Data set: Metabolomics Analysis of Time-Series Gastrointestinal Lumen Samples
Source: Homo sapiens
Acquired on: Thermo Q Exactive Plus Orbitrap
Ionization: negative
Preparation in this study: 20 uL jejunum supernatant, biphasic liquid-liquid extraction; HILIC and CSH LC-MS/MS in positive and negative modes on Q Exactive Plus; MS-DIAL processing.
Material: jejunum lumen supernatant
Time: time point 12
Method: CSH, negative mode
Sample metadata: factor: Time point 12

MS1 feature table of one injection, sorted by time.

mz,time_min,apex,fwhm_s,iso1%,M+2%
382.914,4.23,1.1e5,5,-,-
305.022,4.23,1.6e5,19,-,-
374.893,4.23,1.5e5,3,-,-
613.422,4.24,1.6e5,3,-,-
137.026,4.24,1.6e5,2,-,-
143.106,4.26,2.5e5,9,-,-
370.867,4.26,1.3e5,6,-,-
213.023,4.26,1.2e5,4,-,-
215.081,4.26,9.7e4,4,-,-
862.558,4.27,1.3e5,2,40,-
822.539,4.27,1.2e5,3,-,-
240.944,4.27,9.8e4,9,-,-
796.431,4.27,1.6e5,3,75,-
212.021,4.28,7.3e5,4,-,-
135.034,4.28,2.4e5,10,-,-
137.026,4.28,1.4e5,2,-,-
836.542,4.28,1.2e5,2,-,-
212.099,4.29,1.6e5,5,-,-
812.543,4.29,1.5e5,3,-,-
127.000,4.29,7.6e5,3,-,-
415.305,4.29,1.6e5,4,-,-
304.209,4.30,1.2e5,4,-,-
199.169,4.31,5.0e5,4,11,-
492.358,4.31,4.2e5,4,-,-
409.310,4.31,1.6e5,3,-,-
197.047,4.31,1.2e5,3,-,-
334.105,4.31,1.1e5,4,-,-
558.404,4.31,9.8e4,2,-,-
559.401,4.32,3.9e5,3,33,-
545.385,4.32,2.6e5,2,-,-
419.318,4.32,2.0e5,4,-,-
501.378,4.32,1.8e5,2,-,-
508.348,4.32,1.8e5,7,-,-
344.134,4.32,1.5e5,3,-,-
773.532,4.32,7.9e5,5,45,-
449.311,4.32,7.5e5,4,35,-
439.282,4.32,5.0e5,7,30,31
493.345,4.32,4.3e5,4,36,-
507.372,4.32,2.4e5,4,21,-
311.168,4.32,2.2e5,20,-,-
838.558,4.32,1.9e5,5,79,-
465.324,4.32,1.6e5,4,-,-
291.006,4.32,1.5e5,5,-,-
336.909,4.32,1.2e5,6,-,-
373.009,4.33,1.4e5,6,-,-
212.051,4.34,2.2e5,19,-,-
213.134,4.35,1.6e5,16,-,-
114.935,4.35,1.1e5,4,-,-
381.372,4.36,5.5e5,5,31,-
862.558,4.36,1.6e5,3,56,-
445.220,4.37,4.0e5,30,24,45
286.911,4.38,5.7e5,16,-,-
762.527,4.38,2.5e5,3,-,-
212.047,4.38,1.4e5,3,-,-
299.993,4.38,9.9e4,1,-,-
213.135,4.38,1.5e5,5,-,-
137.026,4.40,2.3e5,9,-,-
473.383,4.40,1.5e5,3,-,-
358.945,4.40,1.2e5,6,-,-
297.152,4.40,1.1e5,3,-,-
407.313,4.41,1.7e5,3,-,-
213.022,4.41,1.4e5,5,-,-
435.313,4.42,6.5e5,3,28,68
421.329,4.42,6.4e5,3,26,-
212.927,4.42,3.4e5,4,-,-
211.226,4.42,2.7e5,4,-,-
513.290,4.42,2.4e5,3,-,-
909.547,4.42,2.0e5,3,-,-
830.554,4.42,1.7e5,2,52,-
812.543,4.42,3.7e5,4,46,-
477.357,4.42,3.6e5,3,33,-
211.066,4.42,1.0e5,6,-,-
453.313,4.43,5.6e5,3,30,28
463.342,4.43,3.7e5,3,37,-
365.341,4.43,3.2e5,3,-,-
397.284,4.43,2.3e5,3,-,-
671.599,4.43,1.1e5,3,-,-
212.014,4.44,1.0e6,4,-,-
332.270,4.44,1.1e5,1,-,-
209.933,4.45,1.4e5,3,-,-
156.979,4.45,1.2e5,3,-,-
287.910,4.45,1.1e5,9,-,-
426.932,4.46,1.3e5,2,-,-
364.888,4.46,1.1e5,4,-,-
270.897,4.47,1.0e5,3,-,-
212.127,4.48,8.1e5,4,-,-
214.080,4.49,8.9e5,3,12,-
835.532,4.49,8.6e5,4,49,13
214.065,4.49,1.3e5,5,-,-
227.201,4.49,1.2e5,8,-,-
212.133,4.50,8.9e5,3,-,-
839.561,4.50,2.7e5,4,-,-
655.419,4.50,1.1e5,2,-,-
774.527,4.51,1.7e5,2,31,-
297.996,4.51,1.6e5,12,-,-
521.384,4.51,1.4e5,4,-,-
215.081,4.52,1.2e5,4,-,-
212.096,4.53,2.6e5,32,-,-
115.919,4.53,1.1e5,4,-,-
370.243,4.53,2.0e5,12,-,-
